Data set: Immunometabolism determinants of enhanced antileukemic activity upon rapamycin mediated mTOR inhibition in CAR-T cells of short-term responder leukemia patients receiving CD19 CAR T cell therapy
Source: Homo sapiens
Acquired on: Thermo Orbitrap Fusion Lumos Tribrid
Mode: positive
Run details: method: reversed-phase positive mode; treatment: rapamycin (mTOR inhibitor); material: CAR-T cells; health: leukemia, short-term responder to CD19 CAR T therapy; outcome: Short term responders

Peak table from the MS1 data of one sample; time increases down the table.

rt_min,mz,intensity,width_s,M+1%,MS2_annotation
2.04,136.0757,3.4e6,5,15,C8H10NO+
2.04,165.0546,3.2e6,5,14,
2.09,613.1591,2.7e6,7,25,
2.09,113.9637,2.1e6,10,-,
2.10,307.0835,2.2e7,7,24,
2.23,283.0577,2.7e6,6,10,
2.23,420.0738,2.7e6,4,15,
2.23,307.0381,2.6e6,5,11,
2.23,316.0328,2.1e6,6,8,
2.31,113.9637,2.2e6,13,-,
2.38,113.9637,2.2e6,13,4,
2.41,132.1019,2.3e7,5,7,
2.51,158.9613,7.7e6,28,-,
2.61,158.9613,7.3e6,7,-,
2.61,139.9822,5.1e6,82,-,
2.62,113.9637,2.2e6,12,-,
2.63,132.1019,2.5e7,6,0,
2.76,186.9563,2.7e6,198,-,
2.80,158.9613,7.3e6,18,-,
2.80,141.9586,5.0e6,71,-,
2.82,113.9637,2.3e6,14,-,
2.90,294.1550,2.5e6,28,12,
3.08,113.9637,2.1e6,10,-,
3.21,158.9613,7.0e6,17,-,
3.23,141.9586,5.1e6,41,-,
3.25,139.9822,5.0e6,75,-,
3.31,113.9637,2.1e6,11,-,
3.37,158.9613,6.7e6,11,-,
3.46,113.9637,2.1e6,16,-,
3.53,158.9613,6.7e6,2,-,
3.59,158.9613,6.8e6,7,-,
3.80,158.9613,6.7e6,39,-,
4.59,141.9586,5.5e6,41,3,
4.59,118.9426,2.1e6,59,-,
4.73,116.9662,2.5e6,45,-,
4.88,135.9454,2.4e6,56,4,
4.97,116.9662,2.5e6,15,-,
5.08,158.9614,4.7e6,17,-,
5.08,141.9586,4.0e6,12,-,
5.12,116.9662,2.6e6,4,-,
5.12,135.9453,2.4e6,18,-,
5.19,104.0576,3.2e6,4,-,
5.21,167.0896,4.3e8,4,-,
5.23,141.9586,3.5e6,6,-,
5.26,189.0716,9.9e6,8,8,
5.26,168.0862,2.4e6,7,-,
5.27,167.0897,6.8e8,7,9,
5.27,121.0841,2.7e8,9,0,
5.27,122.0873,2.0e7,9,3,
5.27,166.0868,1.6e7,9,-,
5.27,132.0525,7.5e6,6,9,
5.27,120.0809,7.0e6,6,-,
5.27,150.0631,5.3e6,9,11,
5.28,104.0575,7.3e6,5,8,
5.30,116.9662,2.5e6,5,-,
5.31,158.9614,4.2e6,4,5,
5.40,158.9613,4.5e6,5,-,
5.41,141.9586,3.9e6,8,-,
5.46,158.9613,4.7e6,19,-,
5.47,141.9586,3.9e6,5,-,
5.53,163.9404,2.1e6,39,-,
5.60,141.9586,4.0e6,14,4,
5.79,141.9586,3.8e6,36,-,
5.95,163.9403,2.2e6,13,-,
6.18,139.9822,3.6e6,12,-,
6.23,163.9403,2.2e6,14,-,
6.42,158.9613,4.3e6,6,-,
6.42,163.9403,2.4e6,29,-,
6.48,223.0638,6.5e6,221,-,
6.48,297.0827,3.1e6,253,-,
6.49,141.9586,3.7e6,47,-,
6.50,139.9822,3.8e6,22,-,
6.51,158.9613,4.3e6,24,-,
6.68,118.9426,2.2e6,142,-,
6.78,139.9822,3.6e6,8,-,
6.83,163.9403,2.3e6,6,-,
6.89,158.9613,4.1e6,7,-,
7.01,372.1016,1.3e7,261,-,
7.02,373.0983,7.2e6,261,23,
7.05,158.9613,3.9e6,18,-,
7.05,135.9454,2.8e6,112,-,
7.05,163.9403,2.4e6,27,-,
7.24,371.1011,3.9e7,261,-,
7.24,355.0699,9.0e6,246,27,
7.25,135.9453,2.8e6,7,-,
7.27,116.9662,3.2e6,125,-,
7.33,158.9613,3.8e6,10,-,
7.37,139.9822,3.7e6,37,-,
7.37,135.9454,2.7e6,20,-,
7.41,329.1424,3.0e7,33,15,
7.41,163.9403,2.2e6,28,-,
7.42,311.1320,1.7e7,34,-,
7.45,312.1354,2.5e6,32,-,
7.52,116.9662,3.2e6,25,-,
7.64,158.9613,4.3e6,15,-,
7.95,158.9613,6.1e6,18,-,
8.03,141.9586,4.4e6,63,-,
8.12,139.9822,6.5e6,43,-,
8.12,158.9613,6.5e6,12,-,
8.21,139.9822,6.5e6,10,-,
8.21,141.9586,3.6e6,10,4,
8.22,158.9613,6.4e6,8,-,
8.52,158.9613,6.2e6,14,-,
8.56,141.9586,2.1e6,4,-,
8.65,139.9822,5.7e6,14,-,
8.78,113.9637,2.2e6,67,-,
8.81,122.0964,4.3e6,4,-,C8H12N+
8.84,139.9822,5.1e6,8,-,
8.85,158.9613,6.0e6,10,-,
8.89,122.0964,7.9e6,13,9,C8H12N+
8.98,158.9613,5.6e6,4,-,
8.98,139.9822,4.5e6,6,-,
9.05,158.9613,5.7e6,9,-,
9.07,139.9822,4.3e6,2,-,
9.14,188.0707,5.6e6,4,11,
9.14,205.0971,4.2e6,4,11,C11H13N2O2+
9.14,343.1102,3.5e6,5,-,
9.14,367.0903,2.9e6,4,7,
9.14,197.0492,2.2e6,6,-,
9.15,358.0748,8.0e6,4,-,
9.15,135.0747,4.6e6,4,-,
9.15,349.1273,3.8e6,4,-,
9.15,175.0673,3.8e6,4,-,
9.15,359.0825,3.8e6,4,-,
9.15,117.0642,3.6e6,4,7,
9.15,106.0765,3.3e6,4,-,
9.15,248.0312,2.7e6,6,3,
9.15,153.0853,2.5e6,4,-,
9.24,139.9822,3.6e6,5,-,
9.25,158.9613,5.3e6,5,-,
9.27,195.1227,2.1e6,13,9,
9.29,158.9613,5.3e6,4,-,
9.29,122.0964,4.5e6,4,-,C8H12N+
9.29,139.9822,3.6e6,4,-,
9.36,298.0970,5.0e6,4,10,C11H15N5O3S [M+H]+
9.36,122.0964,4.4e6,13,-,C8H12N+
9.56,158.9613,5.3e6,16,-,
9.57,239.1490,2.2e6,7,11,C10H23O6+
9.59,139.9822,2.9e6,4,-,
9.68,114.0913,4.5e6,4,6,
9.80,300.2017,2.1e6,4,13,C12H26O7 [M+NH4]+
9.82,130.1590,2.2e6,11,8,
9.85,158.9613,5.0e6,8,-,
9.85,139.9821,2.3e6,6,-,
9.99,344.2277,2.4e6,4,16,C14H30O8 [M+NH4]+
10.14,158.9613,4.8e6,15,-,
10.14,388.2540,2.7e6,5,19,C16H34O9 [M+NH4]+
10.19,138.0913,2.7e6,17,-,C8H12NO+
10.23,138.0913,3.5e6,6,-,C8H12NO+
10.26,158.9613,4.7e6,6,-,
10.27,432.2802,2.5e6,5,19,
10.33,138.0913,2.4e6,7,-,C8H12NO+
10.38,158.9613,4.5e6,7,-,
10.38,476.3063,2.3e6,5,25,
10.46,158.9613,4.5e6,7,-,
10.48,520.3326,2.1e6,5,25,C22H50NO12+
10.49,122.0964,4.8e6,20,-,C8H12N+
10.88,200.1434,7.0e6,4,15,
10.92,122.0964,5.7e6,24,-,C8H12N+
11.14,122.0964,6.1e6,15,-,C8H12N+
11.21,202.2165,4.1e6,5,11,
11.74,246.2428,2.7e6,4,15,C14H32NO2+
11.78,269.1568,2.2e6,57,17,C15H25O2S+
11.82,212.1645,3.9e6,5,16,
11.82,230.1752,2.8e6,4,11,C12H24NO3+
11.87,200.1645,2.3e6,6,14,
12.18,195.1380,2.8e6,8,13,C12H19O2+
12.20,266.1727,3.2e6,5,14,C13H25NNaO3+
12.21,226.1803,1.2e7,4,14,C13H24NO2+
12.21,244.1908,7.5e6,4,15,C13H26NO3+
12.22,122.0964,1.0e7,67,-,C8H12N+
12.34,274.2741,1.2e7,4,16,
12.34,214.1801,6.9e6,6,12,
12.39,290.2692,2.4e6,4,19,C16H36NO3+
12.52,122.0964,1.1e7,16,-,C8H12N+
12.52,385.1833,2.3e6,22,18,
12.60,122.0964,1.1e7,3,-,C8H12N+
12.64,122.0964,1.2e7,3,-,C8H12N+
12.77,228.1960,1.5e7,6,13,C13H26NO2+
12.77,250.1779,3.1e6,6,19,C13H25NNaO2+
12.78,279.0934,4.5e7,4,19,
12.79,255.1775,8.7e6,62,-,
12.80,269.2112,4.9e6,8,17,
12.81,309.2048,2.6e6,11,20,
12.82,122.0964,1.3e7,10,-,C8H12N+
12.88,240.1960,4.5e6,4,-,
12.89,255.1591,2.2e6,5,13,
12.90,223.0639,4.2e6,5,-,
12.91,158.1540,2.0e7,4,11,C9H20NO+
12.91,257.1932,4.3e6,52,-,
12.95,122.0964,1.3e7,7,-,C8H12N+
13.02,172.1696,5.6e6,4,10,
13.04,387.1801,7.4e6,4,23,
13.04,404.2068,3.3e6,4,20,C22H30NO6+
13.08,267.1955,4.9e6,12,16,C16H27O3+
13.09,122.0964,1.4e7,3,-,C8H12N+
13.12,307.1886,2.2e6,33,-,
13.13,122.0964,1.6e7,5,-,C8H12N+
13.16,209.1536,3.4e6,7,15,C13H21O2+
13.21,376.2593,6.6e7,4,23,
